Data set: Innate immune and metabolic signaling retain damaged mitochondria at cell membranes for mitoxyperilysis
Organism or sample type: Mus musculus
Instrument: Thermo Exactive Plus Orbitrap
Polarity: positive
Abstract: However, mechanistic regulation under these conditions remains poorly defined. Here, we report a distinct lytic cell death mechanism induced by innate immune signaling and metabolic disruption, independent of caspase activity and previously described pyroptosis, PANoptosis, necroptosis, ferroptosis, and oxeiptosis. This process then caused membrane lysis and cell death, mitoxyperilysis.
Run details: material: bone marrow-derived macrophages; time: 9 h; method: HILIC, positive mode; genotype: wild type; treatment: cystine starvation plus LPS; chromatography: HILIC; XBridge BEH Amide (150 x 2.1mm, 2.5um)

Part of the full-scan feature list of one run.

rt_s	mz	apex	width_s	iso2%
701	170.0960	6.2e5	373	-
701	478.2915	3.8e5	14	-
701	324.2940	2.7e5	16	-
701	479.4861	2.4e5	9	-
701	324.7778	2.1e5	26	-
704	308.2813	2.0e6	16	32
704	322.2968	8.7e5	21	-
704	468.3433	6.2e5	9	-
704	280.1844	5.9e5	14	-
704	361.2721	5.0e5	16	-
704	214.3360	5.0e5	14	-
704	419.7731	4.0e5	14	-
704	229.2653	3.5e5	18	-
704	120.0653	2.2e5	30	-
706	339.2878	7.0e5	14	-
706	326.3767	6.5e5	16	-
706	449.4579	5.1e5	9	-
706	452.2756	4.7e5	19	-
706	423.4293	4.2e5	14	-
706	144.9378	2.8e5	72	-
706	185.9642	2.8e5	67	-
706	212.2363	2.7e5	23	-
706	149.9877	2.1e5	192	-
706	226.2521	1.9e5	18	-
708	270.3145	2.5e6	14	-
708	510.3539	1.3e6	7	-
708	253.0921	1.2e6	32	-
708	257.1850	1.1e6	28	-
708	111.0200	9.3e5	54	-
708	294.2657	4.2e5	14	-
708	246.1692	1.9e5	77	-
711	508.3748	1.8e6	9	-
711	181.1080	1.2e6	21	-
711	288.2885	9.0e5	16	-
711	454.3277	8.0e5	9	-
711	430.3876	6.3e5	9	-
711	395.3980	6.2e5	16	-
711	196.0772	2.6e5	58	-
711	246.1591	2.1e5	28	-
711	201.2341	2.0e5	9	-
711	353.3512	1.8e5	9	-
713	526.3128	1.1e6	16	-
713	360.2366	9.2e5	21	-
713	524.2972	4.3e5	19	-
713	210.1848	4.2e5	14	-
713	308.2739	2.3e5	19	-
715	138.0911	1.4e6	101	-
715	168.0958	1.3e6	21	-
715	555.3620	6.4e5	14	-
715	495.3264	5.2e5	7	-
715	402.3563	4.4e5	12	-
715	605.3071	3.0e5	12	-
715	168.0895	2.3e5	21	-
718	244.2626	7.0e5	19	-
718	314.2313	3.7e5	16	-
718	351.2417	2.0e5	40	-
720	468.3071	1.5e6	9	-
720	194.1536	1.5e6	12	-
720	603.2912	1.2e6	12	-
720	353.1151	7.0e5	65	-
720	621.3006	4.9e5	12	-
720	266.2832	2.6e5	14	-
722	601.3331	1.6e6	12	-
722	184.1441	1.3e6	60	-
722	454.2914	1.3e6	9	-
722	341.3036	9.0e5	12	-
722	186.2213	8.4e5	17	-
722	274.2731	6.8e5	14	-
722	691.2271	6.0e5	12	30
722	258.2782	4.9e5	23	-
722	309.2524	3.5e5	14	-
722	268.2989	3.5e5	10	-
722	426.1679	2.7e5	9	-
722	139.0976	2.0e5	21	-
722	565.3113	2.0e5	12	-
725	284.2937	2.4e6	14	-
725	581.3067	1.6e6	12	-
725	587.3537	1.0e6	12	-
725	161.1169	6.2e5	422	-
725	599.3174	5.1e5	12	-
725	205.0636	1.9e5	19	-
727	240.0892	1.5e6	14	-
727	584.4266	7.9e5	7	-
727	252.2676	6.3e5	14	-
727	230.2471	3.9e5	33	-
727	150.0580	2.7e5	26	-
727	272.2937	2.7e5	12	-
727	270.2781	2.2e5	14	-
729	585.3380	7.5e5	12	-
729	314.3041	2.5e5	33	-
729	151.0611	2.5e5	28	-
729	230.7090	2.5e5	16	-
729	263.1050	2.0e5	23	-
729	414.3352	1.9e5	9	-
732	202.1069	1.9e6	9	-
732	228.2314	1.7e6	14	-
732	184.0965	6.8e5	14	-
732	324.0903	6.6e5	9	-
732	286.2001	6.5e5	14	-
732	318.1341	6.5e5	12	-
732	555.2907	5.5e5	12	-
732	310.0126	3.7e5	9	-
732	246.1135	3.6e5	12	-
732	90.0548	2.8e5	19	-
732	180.1379	2.2e5	14	-
734	85.0758	2.3e6	9	-
734	324.2631	1.3e6	14	-
734	91.0539	1.1e6	7	-
734	101.0959	1.1e6	415	-
734	191.1426	7.9e5	16	-
734	169.1332	7.7e5	14	-
734	293.1897	7.7e5	28	-
734	267.2057	5.5e5	14	-
734	112.0867	3.9e5	16	-
734	364.1408	2.6e5	33	-
736	556.3951	1.1e6	9	-
736	286.2728	8.6e5	12	-
736	298.2728	8.5e5	14	-
736	182.1900	7.7e5	16	-
736	559.3219	6.3e5	14	-
736	86.0961	5.2e5	14	-
736	100.1118	5.1e5	16	-
736	280.2623	4.2e5	12	-
736	268.2625	3.5e5	9	-
736	193.1716	3.1e5	12	-
736	585.3724	2.1e5	19	-
739	243.1820	2.1e6	40	-
739	137.0873	8.4e5	12	-
739	436.3265	6.3e5	14	-
739	273.2162	2.7e5	14	-
739	167.1539	1.9e5	44	-
741	137.0643	1.3e6	21	-
741	119.0350	1.1e6	14	-
741	272.0992	1.1e6	12	-
741	272.2572	8.9e5	9	-
741	254.2468	7.5e5	12	-
741	239.9932	5.9e5	21	-
741	110.0346	5.1e5	16	-
741	159.0274	4.0e5	19	-
741	335.0045	3.6e5	14	-
741	316.2103	3.3e5	9	-
741	438.3422	3.0e5	9	-
741	241.9914	3.0e5	16	-
741	394.2652	2.9e5	12	-
741	182.1033	2.7e5	16	-
741	197.1643	1.8e5	12	-
743	338.2787	2.4e6	12	-
743	273.0831	2.4e6	19	-
743	281.2211	1.9e6	12	-
743	183.1488	1.1e6	16	-
743	244.2262	9.7e5	16	-
743	245.0759	6.4e5	25	-
743	297.2887	3.8e5	12	-
743	139.1226	3.3e5	44	-
743	114.0547	3.1e5	12	-
743	213.1955	2.8e5	16	-
743	196.1018	2.5e5	21	-
743	254.2217	2.3e5	12	-
743	178.0528	2.1e5	49	-
743	88.0634	2.0e5	42	-
743	288.2884	1.9e5	9	-
743	179.0633	1.9e5	37	-
746	89.5065	1.9e6	30	-
746	226.1794	1.8e6	14	-
746	137.0032	9.3e5	19	-
746	190.1586	5.7e5	12	-
746	226.9409	5.0e5	19	-
746	430.9588	2.2e5	14	-
746	67.0289	2.0e5	23	-
748	290.1223	1.2e6	35	-
748	137.0876	5.1e5	16	-
748	137.0278	3.7e5	16	-
748	241.1578	2.2e5	63	-
750	274.0910	1.5e6	16	-
750	155.1539	1.2e6	16	-
750	292.1015	1.1e6	16	-
750	700.5684	7.2e5	14	-
750	862.6199	3.8e5	14	-
750	180.0763	3.4e5	28	-
750	520.5074	3.3e5	12	-
750	267.9673	3.0e5	21	-
750	154.0859	2.6e5	68	-
750	682.5579	2.6e5	9	-
750	240.2062	2.6e5	9	-
750	179.1062	2.4e5	9	-
750	538.5177	2.0e5	9	-
750	130.1223	1.9e5	9	-
753	258.1594	8.3e5	12	-
753	372.0762	6.5e5	30	-
753	99.0914	4.0e5	14	-
753	366.1200	3.9e5	19	-
753	294.0989	3.8e5	30	-
753	73.0759	2.6e5	65	-
753	138.0659	2.6e5	19	-
753	140.9510	2.4e5	232	-
753	136.1120	2.2e5	12	-
753	128.1067	2.1e5	14	-
753	430.3302	1.9e5	9	-
755	292.1431	1.3e6	9	-
755	205.1542	7.6e5	9	-
